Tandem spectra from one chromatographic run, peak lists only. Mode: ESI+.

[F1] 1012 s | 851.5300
<pre>
793.4255	100.00
792.7850	11.61
667.4495	23.22
493.2635	20.74
</pre>

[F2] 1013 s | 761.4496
<pre>
495.1909	36.65
461.3024	100.00
439.1283	58.74
245.0938	3.62
195.0417	78.27
165.0311	5.00
</pre>

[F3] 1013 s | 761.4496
<pre>
705.3658	17.03
495.1564	16.37
461.2802	100.00
</pre>

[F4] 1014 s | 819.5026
<pre>
819.4979	100.00
813.0264	10.55
802.6312	11.15
801.3638	27.15
761.3224	22.13
733.1165	8.60
699.5213	9.93
569.3869	7.98
519.5578	8.63
463.1531	23.86
</pre>

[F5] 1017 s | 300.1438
<pre>
284.0668	15.67
283.1767	100.00
282.0695	65.54
265.1973	15.51
241.0059	23.13
240.1183	20.74
225.1052	25.46
198.7786	19.18
191.0356	15.38
186.1910	15.76
</pre>

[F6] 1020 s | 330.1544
<pre>
313.2735	19.34
312.2375	42.19
311.2640	16.43
270.2875	51.87
268.3264	24.41
258.2024	25.72
255.2767	20.36
207.2413	20.35
186.0338	100.00
145.1275	13.94
</pre>

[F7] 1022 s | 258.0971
<pre>
241.1066	100.00
240.0214	46.78
238.1769	13.87
230.0967	11.19
212.2595	21.63
201.1738	15.47
198.8389	24.39
198.0117	68.07
116.9715	15.30
103.1408	22.83
</pre>

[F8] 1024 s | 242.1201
<pre>
225.1130	20.87
224.1695	35.91
214.0295	14.40
200.1469	29.17
183.1322	48.54
181.9923	100.00
169.1179	4.17
147.0956	3.96
107.0784	4.04
73.0706	4.71
</pre>

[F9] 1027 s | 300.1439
<pre>
283.1977	100.00
282.1659	45.80
258.2371	9.21
245.1512	14.00
232.1008	36.02
225.1432	19.82
208.2390	7.08
186.1107	6.40
161.9725	6.24
106.0536	15.06
</pre>

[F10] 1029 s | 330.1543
<pre>
312.2674	31.43
311.3554	13.86
270.2382	33.66
268.2244	38.47
258.1667	38.94
255.2668	22.88
207.1997	13.74
186.1241	100.00
145.1027	31.02
73.0408	10.93
</pre>

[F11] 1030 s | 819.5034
<pre>
761.4496	3.90
496.1927	9.12
495.1903	47.19
462.3055	21.57
461.3019	100.00
440.1320	5.84
439.1275	38.01
195.0416	35.77
</pre>

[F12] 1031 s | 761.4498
<pre>
495.1908	35.11
461.3022	100.00
439.1282	56.01
245.0937	3.27
195.0417	72.61
165.0311	4.50
</pre>

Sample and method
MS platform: LTQ Velos ETD
Run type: pooled QC
Method: LC-MS/MS lipidomics, positive mode
Dataset: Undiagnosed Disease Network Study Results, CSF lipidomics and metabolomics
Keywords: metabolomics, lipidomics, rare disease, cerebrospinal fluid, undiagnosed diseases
